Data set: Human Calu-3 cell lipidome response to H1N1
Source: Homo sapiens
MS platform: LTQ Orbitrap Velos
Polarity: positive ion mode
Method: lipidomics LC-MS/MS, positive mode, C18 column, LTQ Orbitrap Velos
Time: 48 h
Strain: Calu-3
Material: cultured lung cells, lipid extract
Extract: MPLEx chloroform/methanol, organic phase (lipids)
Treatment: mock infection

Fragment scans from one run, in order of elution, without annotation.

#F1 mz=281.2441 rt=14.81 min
263.2478:100 245.3002:65 221.0151:14 193.0219:22 181.1775:18 163.2050:23 136.9609:10 67.0902:5

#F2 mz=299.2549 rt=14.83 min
282.1389:18 281.1846:13 281.1374:6 265.8131:5 253.1912:26 246.9651:5 227.9207:6 221.0933:10 211.1464:8 211.0530:7 199.0699:60 193.0965:10 143.0082:10 111.0426:9 109.1000:8 105.0322:100 101.0946:7 98.9833:6

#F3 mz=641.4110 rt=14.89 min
624.4930:69 623.4190:79 612.0392:25 606.9163:28 605.4065:39 597.3069:28 585.3980:35 581.3832:64 579.1578:44 556.3088:86 545.4681:100 543.3892:47 539.6271:18 447.2706:21 371.3178:26 369.2993:22 361.2632:28 349.1183:22

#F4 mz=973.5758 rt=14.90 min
800.5317:1 729.7483:1 707.8303:1 661.3042:1 536.2767:1 531.2489:1 516.0859:1 497.7185:1 487.2892:6 431.2281:43 375.1675:100 366.4366:1 319.1051:11 213.8577:1 114.1547:1 108.1493:1 97.9382:1

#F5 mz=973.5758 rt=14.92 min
955.3214:2 888.3801:2 647.4132:1 488.3990:1 487.2673:100 431.2117:44 375.2173:50 319.1628:10 263.0856:4

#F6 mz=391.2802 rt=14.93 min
381.8870:1 374.2235:1 373.2840:11 331.3705:1 280.0338:2 279.1033:100 260.9730:25 195.1724:2 177.1658:1 166.9438:18 148.9343:80 113.1054:30

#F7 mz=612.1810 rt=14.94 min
595.1518:33 565.1450:11 539.0911:58 483.0310:13 402.9781:11 357.0636:90 356.0641:33 355.0657:53 335.1727:34 287.0072:16 285.0061:20 279.1104:100 271.2018:23 223.0773:15 223.0485:35 221.0814:35 215.1384:14 149.0432:16

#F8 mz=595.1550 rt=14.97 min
577.3679:8 576.5533:6 566.2640:13 565.1311:24 540.1591:5 539.1878:100 509.2050:9 503.1316:7 483.0789:17 457.3207:7 449.2766:8 407.0338:6 389.0781:5 335.1311:45 279.0313:18 271.2000:14 223.0067:4 215.1231:6

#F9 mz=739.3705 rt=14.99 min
730.5272:18 722.3546:13 721.4028:26 720.7024:10 710.4240:12 708.4690:10 694.9005:9 681.4275:11 679.2710:12 676.3047:7 641.4331:10 629.1295:7 619.3232:9 618.2455:7 609.4387:5 545.3481:100 485.2281:7 253.1399:16

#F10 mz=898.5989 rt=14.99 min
291.2278:71 289.2488:5 273.2177:8 247.2023:71 207.9965:5 193.1196:4 191.1039:7 177.1097:20 175.0941:7 165.0888:14 163.1097:6 149.0944:11 147.0785:21 135.0793:5 133.0842:100 131.0685:12 121.0633:22 117.0894:5

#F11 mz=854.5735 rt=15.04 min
767.4446:4 291.2281:62 273.2176:7 247.2024:57 209.1143:4 193.1194:4 191.1032:5 177.1097:16 175.0942:7 165.0887:14 163.1094:6 149.0941:8 147.0786:17 135.0791:5 133.0843:100 131.0685:8 121.0633:18 117.0893:4

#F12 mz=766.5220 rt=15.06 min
291.2281:73 289.2491:4 273.2178:7 247.2024:64 209.1146:4 193.1197:4 191.1033:4 184.0702:4 177.1098:19 175.0938:4 165.0887:17 163.1094:6 149.0943:11 147.0786:17 135.0786:4 133.0843:100 131.0686:9 121.0633:18

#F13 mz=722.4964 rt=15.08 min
335.2520:4 291.2283:71 289.2483:4 273.2178:7 247.2025:50 209.1145:7 193.1200:3 191.1042:5 184.0708:12 177.1099:18 175.0944:4 165.0890:17 163.1093:5 149.0944:7 147.0786:13 133.0843:100 131.0687:8 121.0633:17

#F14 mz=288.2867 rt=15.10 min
288.2862:100 270.2758:3 227.1975:3 178.0685:3 177.0652:1 106.0850:10

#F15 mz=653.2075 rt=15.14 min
638.6901:15 636.4283:46 635.4434:100 608.9398:32 597.3306:98 593.3086:40 571.2288:13 567.6304:15 565.8371:13 533.3597:17 515.4583:16 507.4229:15 506.3888:14 495.2287:14 477.3669:13 439.3100:13 338.6539:13 227.2079:13

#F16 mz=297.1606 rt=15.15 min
297.1602:11 219.1138:45 205.0984:57 193.0986:45 191.0830:1 181.0988:29 179.0833:1 178.0752:1 167.0834:12 141.0681:4 129.0683:14 117.0685:4 115.0529:1 105.0687:3 91.0532:100

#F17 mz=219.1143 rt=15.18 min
201.2201:16 191.1534:11 178.0280:28 176.0073:5 175.1984:6 163.1715:12 162.1509:6 159.0267:3 149.1570:7 145.9051:2 140.9990:76 109.0070:3 91.0662:100

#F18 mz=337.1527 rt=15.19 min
320.3386:13 319.2273:100 315.2786:5 310.2068:7 305.2234:8 301.2406:12 293.2138:6 291.3209:12 281.2923:12 279.3216:11 277.2286:10 259.2227:10 249.2168:8 207.1776:9 199.1128:4 160.9995:5 151.1607:4 123.0970:5

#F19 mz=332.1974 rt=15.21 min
315.2583:34 314.2371:100 304.3154:11 297.1728:49 290.3305:97 286.7718:17 272.1510:4 271.1687:5 270.2883:5 255.1367:16 254.2898:28 237.1632:5 229.2531:5 219.0666:77 211.1714:13 198.0571:9 162.1674:5 136.1281:6

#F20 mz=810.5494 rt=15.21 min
291.2281:47 289.2485:4 273.2165:6 247.2025:100 207.9953:25 193.1193:5 177.1224:4 177.1098:12 165.0887:16 163.1095:9 149.0943:14 147.0785:30 135.0788:8 133.0843:95 131.0687:8 121.0633:36 120.9647:10 117.0898:4

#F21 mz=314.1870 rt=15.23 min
296.2531:22 274.9652:55 255.8855:100 205.0998:20 202.9178:15 194.1007:27 193.0996:21 148.0730:25 139.0917:17 138.9902:19 138.0894:24 136.0375:25 122.0947:19 111.0427:20 106.0355:36 105.0322:99 92.0568:16 91.0532:79

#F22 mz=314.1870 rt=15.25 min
298.0778:2 297.2516:100 296.1708:27 273.3211:2 272.2428:4 268.3003:4 254.1222:4 251.2248:2 235.0061:2 225.1434:2 219.1067:56 217.2508:2 216.0545:2 214.1601:2 208.0473:2 206.2011:2 202.1119:3 149.0030:2

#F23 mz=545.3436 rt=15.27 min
536.9086:14 528.2607:72 527.4033:100 526.4147:23 515.2667:19 510.0773:11 501.9272:17 501.1783:38 486.2138:8 485.4650:30 484.2993:13 479.0919:12 474.4669:26 460.1137:11 415.4860:13 363.1025:10 299.1093:12 256.8972:11

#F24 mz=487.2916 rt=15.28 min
431.2290:14 375.1676:100 319.1054:20 263.0431:1

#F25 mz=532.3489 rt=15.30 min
532.3453:3 487.2900:18 431.2285:62 375.1671:100 319.1049:5

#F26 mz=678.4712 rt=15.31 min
291.2281:70 289.2465:3 273.2176:4 247.2023:90 209.1138:5 191.1028:4 184.0710:6 177.1228:3 177.1097:13 165.0887:29 163.1096:10 149.0941:13 147.0785:26 135.0786:6 133.0842:100 131.0687:5 121.0632:38 119.0478:3

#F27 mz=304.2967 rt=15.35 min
296.0575:9 287.1067:100 286.3215:100 277.0378:7 261.2708:10 259.1012:6 258.0962:26 251.2081:7 234.2341:11 219.0711:19 214.2473:6 213.1285:11 212.2063:89 209.0324:8 200.1357:10 192.1015:9 165.0640:10 91.0326:22

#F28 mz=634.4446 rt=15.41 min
335.2530:5 291.2279:75 289.2473:3 273.2175:7 247.2022:51 221.1348:3 209.1144:9 193.1197:3 191.1039:4 177.1096:21 175.0941:4 165.0887:25 149.0939:5 147.0784:15 135.0789:3 133.0842:100 131.0685:6 121.0631:23

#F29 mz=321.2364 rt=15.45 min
312.8214:5 303.2237:100 295.0656:7 293.1582:8 291.2161:5 285.2635:10 275.2173:12 273.2560:5 265.0885:5 263.1945:9 243.0923:6 215.1718:6 208.9450:8 207.1006:6 189.2181:8 167.2050:8 163.1190:8 149.1232:14

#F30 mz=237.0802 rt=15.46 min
195.0336:63 152.9872:3 134.9769:11 118.9823:1 116.9667:100 105.0324:2
